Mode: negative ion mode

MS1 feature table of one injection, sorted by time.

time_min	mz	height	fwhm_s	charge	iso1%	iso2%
4.41	1076.409	8.1e0	6	-	-	-
4.41	385.113	8.0e0	6	-	-	-
4.41	165.906	7.6e0	6	-	-	-
4.42	402.098	6.1e1	2	-	-	-
4.42	173.876	1.5e1	4	-	-	-
4.42	469.804	6.1e0	6	-	-	-
4.43	581.193	4.2e1	4	-	-	-
4.43	223.060	2.0e1	3	-	-	-
4.43	762.279	7.1e0	4	-	-	-
4.44	777.265	3.5e1	8	-	-	-
4.44	330.151	2.4e1	3	-	-	-
4.45	359.159	5.8e1	4	-	-	-
4.45	620.130	3.2e1	5	-	-	-
4.46	427.203	2.1e1	3	-	-	-
4.46	183.012	1.3e1	5	-	-	-
4.46	473.184	1.2e1	4	-	-	-
4.46	563.141	5.8e1	4	-	-	-
4.46	1161.433	1.0e1	3	-	-	-
4.46	100.936	6.1e0	6	-	-	-
4.46	903.275	5.1e0	3	-	-	-
4.47	727.214	2.9e1	3	-	-	-
4.47	115.924	1.6e1	4	-	-	-
4.47	306.078	1.4e1	4	-	-	-
4.47	103.923	1.0e1	5	-	-	-
4.48	1017.387	5.6e1	3	-	-	-
4.48	178.986	1.2e1	6	-	-	-
4.49	134.985	1.2e1	5	-	-	-
4.49	174.880	8.1e0	3	-	-	-
4.49	161.051	6.1e0	5	-	-	-
4.49	966.352	4.1e0	4	-	-	-
4.50	117.930	1.2e1	3	-	-	-
4.51	183.020	1.5e1	6	-	-	-
4.52	600.103	2.9e1	4	-	-	-
4.52	152.900	2.6e1	3	-	-	-
4.53	958.132	3.4e1	3	-	-	-
4.53	332.016	3.1e1	3	-	-	-
4.53	226.886	1.4e1	4	-	-	-
4.54	547.027	2.8e1	3	-	-	-
4.54	466.065	2.2e1	4	-	-	-
4.55	137.011	4.4e1	8	-	-	-
4.55	571.212	2.8e1	3	-	-	-
4.55	741.207	1.7e1	3	-	-	-
4.56	520.082	3.0e1	3	-	-	-
4.56	493.079	2.8e1	4	-	-	-
4.56	965.324	9.1e0	3	-	-	-
4.56	723.944	6.1e0	4	-	-	-
4.57	690.221	2.2e1	4	-	-	-
4.57	825.309	3.0e1	3	-	-	-
4.59	871.326	2.2e1	5	-	-	-
4.59	206.980	1.3e1	6	-	-	-
4.60	723.218	4.3e1	3	-	-	-
4.61	1155.334	6.0e1	3	-	-	-
4.61	861.329	4.9e1	5	-	-	-
4.61	645.152	3.7e1	3	-	-	-
4.62	431.099	3.1e1	3	-	-	-
4.62	795.238	2.8e1	2	-	-	-
4.62	666.046	1.7e1	3	-	-	-
4.62	726.051	1.3e1	3	-	-	-
4.63	679.094	5.9e1	3	-	-	-
4.63	665.144	3.4e1	6	-	-	-
4.63	667.056	1.9e1	3	-	-	-
4.63	672.062	1.1e1	6	-	-	-
4.63	941.321	7.1e0	5	-	-	-
4.63	601.112	7.1e0	5	-	-	-
4.64	633.279	6.2e1	4	-	-	-
4.64	165.912	6.1e0	6	-	-	-
4.65	729.237	1.5e1	4	-	-	-
4.66	691.267	5.4e1	4	-	-	-
4.66	385.127	4.6e1	4	-	-	-
4.67	537.170	4.7e1	3	-	-	-
4.67	619.121	3.2e1	5	-	-	-
4.68	803.248	1.4e1	4	-	-	-
4.68	856.321	1.2e1	4	-	-	-
4.68	229.015	8.1e0	4	-	-	-
4.69	621.119	4.1e1	5	-	-	-
4.70	783.320	1.6e1	5	-	-	-
4.70	777.254	1.2e1	3	-	-	-
4.70	731.251	7.1e0	6	-	-	-
4.71	739.200	1.2e1	5	-	-	-
4.71	223.056	8.1e0	5	-	-	-
4.72	601.225	1.7e1	3	-	-	-
4.72	183.019	1.6e1	5	-	-	-
4.72	1075.409	8.1e0	5	-	-	-
4.72	573.252	8.1e0	4	-	-	-
4.72	1046.354	5.1e0	3	-	-	-
4.73	178.982	9.9e0	4	-	-	-
4.74	455.025	3.6e1	4	-	-	-
4.74	162.989	1.5e1	6	-	-	-
4.74	134.995	1.1e1	4	-	-	-
4.74	101.025	1.7e1	4	-	-	-
4.74	921.298	1.5e1	5	-	-	-
4.74	1086.348	7.1e0	5	-	-	-
4.74	1057.381	5.1e0	4	-	-	-
4.77	859.318	2.2e1	4	-	-	-
4.78	911.251	2.3e1	2	-	-	-
4.78	953.267	1.2e1	3	-	-	-
4.78	480.066	1.1e1	3	-	-	-
4.79	534.174	5.2e1	3	1	46	-
4.79	474.152	6.2e1	4	-	-	-
4.79	385.154	2.6e1	3	-	-	-
